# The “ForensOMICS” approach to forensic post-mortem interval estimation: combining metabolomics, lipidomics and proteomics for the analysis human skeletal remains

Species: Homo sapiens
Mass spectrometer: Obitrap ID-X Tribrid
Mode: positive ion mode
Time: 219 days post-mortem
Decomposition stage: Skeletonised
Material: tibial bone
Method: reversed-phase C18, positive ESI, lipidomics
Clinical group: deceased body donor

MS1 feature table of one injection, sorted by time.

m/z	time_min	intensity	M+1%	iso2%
908.6529	8.52	1.9e5	-	-
584.5624	8.54	1.9e5	-	-
721.5757	8.55	3.7e5	55	-
982.2592	8.55	2.7e5	94	84
888.6153	8.55	1.9e5	-	-
542.4006	8.56	8.6e5	-	-
836.6161	8.56	7.5e5	52	-
610.5419	8.56	2.7e5	45	-
593.5994	8.56	2.5e5	-	-
742.6378	8.56	2.2e5	-	-
543.4035	8.57	5.2e5	-	-
436.4012	8.57	3.4e5	-	-
844.5904	8.57	3.4e5	-	-
756.6375	8.57	2.9e5	-	-
676.4809	8.57	2.6e5	-	-
909.6235	8.57	2.2e5	-	-
761.6542	8.57	2.0e5	-	-
985.2590	8.57	1.9e5	-	-
646.5013	8.57	1.9e5	-	-
611.6102	8.58	2.1e5	-	-
612.6108	8.58	2.0e5	-	-
636.5577	8.60	5.5e5	38	-
641.5129	8.60	2.7e5	-	-
664.5888	8.60	1.9e5	-	-
745.6554	8.61	4.3e5	-	-
831.6969	8.61	2.6e5	-	-
761.5480	8.61	2.6e5	-	-
395.3579	8.61	2.4e5	-	-
808.6675	8.61	2.3e5	-	-
740.6424	8.61	2.3e5	-	-
779.0509	8.61	2.2e5	-	-
1126.8327	8.61	1.8e5	-	-
500.3894	8.62	2.3e5	-	-
832.6819	8.63	6.0e5	57	36
734.5708	8.63	5.7e5	69	-
642.5169	8.63	2.6e5	-	-
788.6778	8.63	2.4e5	-	-
707.6324	8.63	2.4e5	-	-
628.5893	8.63	2.1e5	-	-
590.5500	8.64	5.4e5	41	-
716.6206	8.64	5.3e5	51	-
875.6888	8.64	3.4e5	-	-
766.6580	8.64	2.5e5	-	-
859.1055	8.64	2.4e5	-	-
1185.8508	8.64	2.3e5	-	-
642.6053	8.64	2.0e5	-	-
773.6553	8.66	6.8e5	46	-
815.0797	8.66	3.0e5	-	-
627.1035	8.66	2.4e5	-	-
578.7492	8.66	2.2e5	-	-
574.5573	8.67	1.9e5	-	-
378.3225	8.67	1.9e5	-	-
592.5680	8.68	5.3e5	-	-
844.6464	8.68	2.3e5	-	-
472.3956	8.69	2.0e5	-	-
593.5713	8.71	2.3e5	-	-
695.5134	8.71	1.9e5	-	-
733.5922	8.72	5.4e5	47	-
675.5881	8.72	3.8e5	55	-
800.6181	8.72	3.1e5	53	-
627.4385	8.73	2.3e5	-	-
491.4271	8.73	2.2e5	-	-
519.0443	8.74	4.6e5	-	-
733.6641	8.74	2.9e5	-	-
711.6295	8.74	1.9e5	-	-
772.5869	8.79	8.1e5	39	20
699.5944	8.79	3.4e5	-	-
747.6781	8.79	3.1e5	65	-
669.6047	8.80	8.3e5	42	-
638.9747	8.80	3.6e5	-	-
578.5160	8.80	3.5e5	52	-
902.6308	8.80	3.2e5	-	-
691.5864	8.80	3.0e5	-	-
488.3608	8.80	2.9e5	-	-
1126.8328	8.80	2.3e5	-	-
550.4848	8.80	2.3e5	-	-
613.0966	8.80	2.0e5	-	-
909.6251	8.80	2.0e5	135	-
484.3830	8.80	2.0e5	-	-
968.1685	8.80	1.9e5	-	-
685.4375	8.81	2.3e5	-	-
646.6156	8.84	3.6e5	60	-
718.5652	8.84	2.3e5	-	-
569.0708	8.84	2.1e5	-	-
569.5712	8.84	3.8e5	-	-
568.5677	8.87	8.9e5	-	-
662.5889	8.87	6.3e5	48	-
802.6809	8.87	3.2e5	-	-
552.5152	8.87	3.1e5	51	-
740.6415	8.87	2.6e5	-	-
608.1000	8.87	2.4e5	-	-
565.5681	8.88	1.0e6	48	-
610.6256	8.88	9.1e5	37	-
725.6095	8.88	4.2e5	53	-
972.7363	8.88	3.6e5	73	-
620.5992	8.88	2.7e5	-	-
586.5206	8.88	2.7e5	-	-
467.4153	8.88	2.2e5	-	-
823.0768	8.88	2.1e5	-	-
1170.8595	8.88	2.1e5	-	-
369.3532	8.88	2.0e5	-	-
738.6268	8.88	2.0e5	-	-
749.6573	8.88	2.0e5	-	-
522.4685	8.89	8.9e5	37	-
828.6518	8.89	4.4e5	57	-
766.6564	8.89	3.9e5	-	-
422.3496	8.89	2.9e5	-	-
511.4414	8.89	2.1e5	-	-
568.4800	8.89	2.0e5	-	-
519.7132	8.89	2.0e5	-	-
565.5206	8.90	9.6e5	51	-
584.5626	8.90	5.4e5	50	-
539.5048	8.90	5.4e5	50	-
923.6396	8.90	4.0e5	-	-
837.0923	8.90	2.7e5	-	-
651.7920	8.90	2.5e5	-	-
656.4559	8.90	2.3e5	-	-
498.4020	8.90	1.9e5	-	-
946.7191	8.91	3.1e5	-	-
582.5466	8.91	2.2e5	-	-
587.5020	8.91	2.1e5	-	-
866.6013	8.91	1.9e5	-	-
792.6730	8.92	4.0e5	57	-
700.6104	8.92	2.7e5	49	-
600.4461	8.92	2.4e5	-	-
593.0901	8.95	3.5e5	-	-
1040.3375	8.95	3.5e5	68	88
580.5680	8.96	2.9e5	59	-
775.7090	8.96	2.0e5	-	-
854.6675	8.97	2.2e5	55	-
721.6624	8.98	2.8e5	-	-
554.5518	8.98	2.1e5	-	-
1087.7402	8.98	2.1e5	-	-
654.6052	8.99	5.2e5	44	-
835.6686	8.99	2.9e5	-	-
578.6617	8.99	1.9e5	-	-
809.6533	9.00	2.8e5	-	-
614.5490	9.00	1.9e5	-	-
574.5574	9.01	6.8e5	45	21
812.6634	9.01	3.9e5	-	-
856.6822	9.01	2.6e5	63	-
642.6047	9.01	2.3e5	-	-
568.5678	9.02	1.0e6	52	-
1057.2795	9.02	2.1e5	-	-
590.5499	9.02	1.9e5	-	-
1056.2785	9.02	1.9e5	-	-
826.6788	9.03	7.7e5	-	-
670.6520	9.03	6.0e5	53	-
690.9985	9.03	3.2e5	-	-
463.3447	9.03	1.9e5	-	-
674.5029	9.03	1.9e5	-	-
514.3776	9.03	1.8e5	-	-
756.6368	9.04	4.3e5	42	-
818.6879	9.04	2.9e5	70	-
760.6979	9.04	2.7e5	-	-
627.1035	9.04	2.3e5	-	-
1058.2783	9.04	2.2e5	-	-
699.5941	9.05	6.3e5	54	-
744.6522	9.05	4.5e5	60	-
577.5679	9.05	4.4e5	51	-
827.6819	9.05	4.2e5	-	-
784.6672	9.05	4.0e5	-	-
1140.8216	9.05	3.7e5	-	-
880.6165	9.05	3.6e5	53	-
612.7629	9.05	2.8e5	-	-
487.3623	9.05	2.7e5	-	-
800.6630	9.06	5.4e5	63	-
782.6517	9.06	4.8e5	52	-
810.6830	9.06	4.7e5	47	-
770.6671	9.06	4.2e5	48	-
729.6389	9.06	3.7e5	-	-
932.7927	9.06	2.5e5	-	-
576.5165	9.06	2.3e5	-	-
934.8074	9.06	2.1e5	-	-
470.8540	9.06	1.9e5	-	-
1072.7496	9.06	1.9e5	-	-
1126.8330	9.06	1.9e5	-	-
431.3891	9.06	1.9e5	-	-
561.5730	9.08	6.7e5	37	-
580.4293	9.08	5.1e5	-	-
754.6567	9.08	2.4e5	-	-
747.6785	9.09	4.6e5	35	27
565.5681	9.09	3.3e5	31	-
725.6098	9.09	3.2e5	-	-
492.3655	9.09	3.0e5	-	-
1071.7451	9.09	2.9e5	-	-
721.5761	9.09	2.4e5	-	-
651.7922	9.09	2.3e5	-	-
737.6578	9.09	2.3e5	64	-
761.6960	9.09	2.0e5	-	-
910.1261	9.09	2.0e5	-	-
711.6299	9.10	3.4e5	53	-
745.5884	9.10	1.9e5	-	-
824.6565	9.11	2.9e5	84	-
493.5473	9.11	2.8e5	-	-
779.5989	9.11	1.9e5	-	-
698.6312	9.12	2.8e5	-	-
604.5837	9.13	7.0e5	36	-
1039.7889	9.13	2.0e5	-	-
576.5365	9.14	7.8e5	34	-
